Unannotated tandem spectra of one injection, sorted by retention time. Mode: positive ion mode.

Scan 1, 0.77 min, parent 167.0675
125.9555=15.1 | 140.0688=11.3 | 154.0255=15.1 | 157.0388=15.1 | 167.0695=100.0

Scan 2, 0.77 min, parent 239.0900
97.0280=25.8 | 167.0709=15.3 | 181.0483=19.4 | 195.0639=21.0 | 197.0437=16.9 | 205.0942=22.6 | 222.0998=12.1 | 234.9931=17.7 | 235.0328=18.5 | 239.0907=100.0

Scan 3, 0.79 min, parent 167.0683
102.9738=31.7 | 107.0922=21.9 | 121.1018=26.8 | 130.9638=27.6 | 149.0685=17.9 | 157.0454=23.6 | 161.7976=17.1 | 167.0685=100.0

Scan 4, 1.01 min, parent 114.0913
97.0670=66.7 | 114.0923=100.0

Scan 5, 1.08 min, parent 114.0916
97.0640=12.1 | 114.0927=100.0

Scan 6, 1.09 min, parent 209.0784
115.0461=22.7 | 135.0793=21.9 | 149.0508=26.0 | 166.9855=21.0 | 167.8642=5.0 | 190.9548=17.7 | 193.0327=26.0 | 194.1493=19.3 | 201.0863=30.2 | 209.0766=100.0

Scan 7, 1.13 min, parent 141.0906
86.9634=17.1 | 87.0265=18.8 | 95.0488=23.1 | 95.0896=25.6 | 97.0620=23.1 | 111.0708=24.8 | 123.0805=36.7 | 123.1062=27.3 | 141.0929=100.0

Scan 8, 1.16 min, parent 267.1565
82.0666=32.4 | 113.0991=29.8 | 160.0040=20.2 | 167.0784=24.6 | 168.8645=32.4 | 189.0447=23.7 | 198.2361=16.7 | 210.1557=20.2 | 219.0708=21.9 | 226.0164=20.2 | 249.1198=16.7 | 249.1621=22.8 | 250.1329=14.9 | 267.1575=100.0

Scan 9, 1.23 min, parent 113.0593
96.0788=20.0 | 113.0612=100.0

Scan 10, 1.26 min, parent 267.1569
99.0410=25.0 | 123.0843=25.9 | 151.0835=16.1 | 167.1042=24.1 | 175.0745=20.5 | 195.0776=20.5 | 205.0369=26.8 | 220.1362=29.5 | 221.0028=17.0 | 244.0289=25.9 | 249.0664=26.8 | 249.1104=17.0 | 251.7703=12.5 | 267.1541=100.0

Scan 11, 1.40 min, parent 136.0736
78.7559=4.4 | 136.0735=100.0

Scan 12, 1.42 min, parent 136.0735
135.0448=12.3 | 135.0864=12.9 | 136.0729=100.0

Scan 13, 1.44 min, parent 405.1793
114.0901=20.7 | 181.0561=42.0 | 199.0664=22.0 | 210.0745=26.7 | 217.0729=48.7 | 218.0782=26.0 | 235.0819=32.7 | 243.0867=19.3 | 245.0725=100.0 | 246.0721=21.3 | 263.0823=98.0 | 330.6839=26.7 | 359.1701=53.3 | 360.1650=21.3

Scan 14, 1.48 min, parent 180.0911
123.1152=29.0 | 133.1009=36.8 | 143.1017=30.3 | 144.1145=54.0 | 145.1122=40.8 | 159.0858=46.0 | 161.9672=38.2 | 162.0838=88.1 | 163.0676=27.6 | 171.0857=100.0 | 180.0914=39.5

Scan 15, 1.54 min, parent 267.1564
110.9742=25.9 | 127.0886=27.6 | 135.9487=31.9 | 136.0230=31.9 | 153.0528=17.2 | 154.9805=22.4 | 156.1031=29.3 | 185.1437=21.6 | 209.0770=27.6 | 227.0082=19.8 | 248.1303=19.0 | 249.1100=16.4 | 251.1256=21.6 | 267.1598=100.0

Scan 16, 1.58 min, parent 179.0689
99.0786=23.3 | 107.0467=31.5 | 125.9084=35.6 | 137.0586=43.8 | 143.1112=39.7 | 161.0662=13.7 | 162.0110=32.9 | 175.9873=37.0 | 179.0681=100.0

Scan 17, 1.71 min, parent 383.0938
169.0740=25.7 | 181.0828=33.9 | 183.1039=44.9 | 209.0771=22.0 | 212.0971=21.1 | 217.0650=25.7 | 221.0470=22.0 | 223.0892=57.8 | 225.1095=100.0 | 226.1150=25.7 | 227.1103=28.4 | 273.0737=26.6 | 341.9506=27.5 | 383.0968=96.3

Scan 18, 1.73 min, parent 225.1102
141.9557=21.3 | 149.0999=23.1 | 154.1093=13.0 | 159.9687=20.4 | 183.0984=27.8 | 189.0364=22.2 | 206.9776=25.9 | 208.1454=17.6 | 209.0427=23.1 | 209.0841=28.7 | 209.1147=28.7 | 210.0200=18.5 | 218.8498=17.6 | 225.1104=100.0

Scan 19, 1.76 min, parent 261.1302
95.0488=26.9 | 107.0859=23.1 | 114.0519=24.1 | 126.0961=25.0 | 155.0649=25.0 | 159.0907=29.6 | 161.0939=23.1 | 170.0854=37.0 | 183.1351=25.9 | 189.1677=23.1 | 225.1488=22.2 | 227.1254=19.4 | 232.0498=25.0 | 261.1324=100.0

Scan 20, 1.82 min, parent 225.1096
109.0672=9.0 | 139.0758=10.1 | 151.1104=16.6 | 166.1299=17.1 | 183.0660=16.6 | 183.1050=12.1 | 206.0561=14.1 | 206.9433=13.6 | 207.1381=25.1 | 208.1367=15.6 | 209.0686=8.0 | 209.1205=11.6 | 223.0562=11.1 | 225.1108=100.0

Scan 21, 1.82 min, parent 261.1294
125.0964=18.4 | 127.1135=20.9 | 130.0877=16.0 | 165.1918=19.6 | 172.0625=18.4 | 208.0707=14.1 | 211.1702=18.4 | 214.1061=19.0 | 217.0622=17.8 | 224.1371=16.0 | 227.1345=12.3 | 239.0890=12.9 | 245.1407=12.9 | 261.1312=100.0

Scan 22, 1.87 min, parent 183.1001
85.0648=15.7 | 95.0857=15.7 | 109.0672=33.5 | 113.9648=25.4 | 123.0812=14.2 | 125.0605=13.7 | 131.0935=23.4 | 141.9557=13.2 | 151.0515=17.3 | 156.1057=17.8 | 159.9720=15.2 | 165.0912=21.8 | 166.0605=13.7 | 183.1020=100.0

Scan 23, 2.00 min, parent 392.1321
143.9247=22.6 | 150.0083=18.7 | 154.1241=22.6 | 191.0677=18.1 | 193.0551=32.3 | 193.0800=36.1 | 223.0938=36.8 | 239.0704=18.1 | 251.1259=21.3 | 262.1155=21.3 | 268.0685=20.0 | 303.0868=100.0 | 304.0892=65.8 | 346.1395=21.9

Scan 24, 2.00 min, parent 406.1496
104.0730=18.9 | 139.0358=21.9 | 151.0394=30.2 | 181.0535=24.3 | 204.1566=18.9 | 207.0970=34.3 | 223.0971=39.1 | 227.0924=26.0 | 276.1429=26.0 | 285.0730=19.5 | 303.0861=100.0 | 304.0902=21.3 | 359.1721=18.9 | 406.1493=33.1

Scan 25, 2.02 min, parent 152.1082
106.9933=18.0 | 125.0007=22.1 | 133.0597=24.6 | 152.1049=100.0

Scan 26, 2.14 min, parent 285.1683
164.1390=9.1 | 172.0574=10.3 | 190.0647=13.3 | 193.0580=12.9 | 209.1206=15.2 | 231.0804=11.0 | 253.0949=11.8 | 254.0919=9.5 | 254.9974=11.4 | 258.0690=10.6 | 267.1544=19.8 | 272.1008=9.5 | 278.1124=12.5 | 285.1681=100.0

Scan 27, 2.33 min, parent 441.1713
95.0489=17.3 | 133.0343=20.4 | 197.1244=19.1 | 204.0911=27.8 | 211.0919=19.1 | 242.1487=18.5 | 242.9877=17.3 | 251.1274=40.7 | 258.1455=19.1 | 265.1225=20.4 | 281.1024=17.3 | 393.1369=17.9 | 439.1849=27.8 | 441.1721=100.0

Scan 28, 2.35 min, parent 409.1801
197.0832=12.0 | 210.0572=12.9 | 223.0935=16.3 | 239.1349=13.7 | 249.1068=12.4 | 262.1216=13.3 | 267.0974=12.9 | 268.1236=12.9 | 278.1601=39.9 | 299.0424=11.6 | 329.9239=11.6 | 335.2152=12.4 | 351.6742=15.5 | 409.1818=100.0

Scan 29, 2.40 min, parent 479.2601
149.0535=23.3 | 183.1008=22.6 | 188.1310=22.6 | 195.0217=25.6 | 223.0946=23.3 | 232.0648=24.8 | 251.1280=100.0 | 252.1330=45.1 | 265.1028=22.6 | 267.1218=38.4 | 279.1024=27.1 | 281.1189=24.1 | 319.1171=32.3 | 368.0920=30.1

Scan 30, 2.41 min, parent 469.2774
124.0493=29.5 | 168.1043=30.3 | 211.1381=31.2 | 223.0648=33.9 | 251.1240=47.3 | 252.1347=37.5 | 253.1209=39.3 | 261.0974=30.3 | 267.1244=50.9 | 281.1055=39.3 | 281.1378=100.0 | 292.0822=30.3 | 301.1399=33.9 | 391.1332=33.0

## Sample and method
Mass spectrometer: maXis
Study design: Healthy volunteers wore silver-threaded (X-Static) and non-silver T-shirts in alternating phases over about 11 weeks. Skin swabs from armpits, chest and back, plus shirt swabs, were profiled by LC-MS/MS to see how silver clothing changes skin chemistry and microbiome.
Method: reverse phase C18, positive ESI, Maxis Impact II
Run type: blank
Study: Lululemon clothes study
Repository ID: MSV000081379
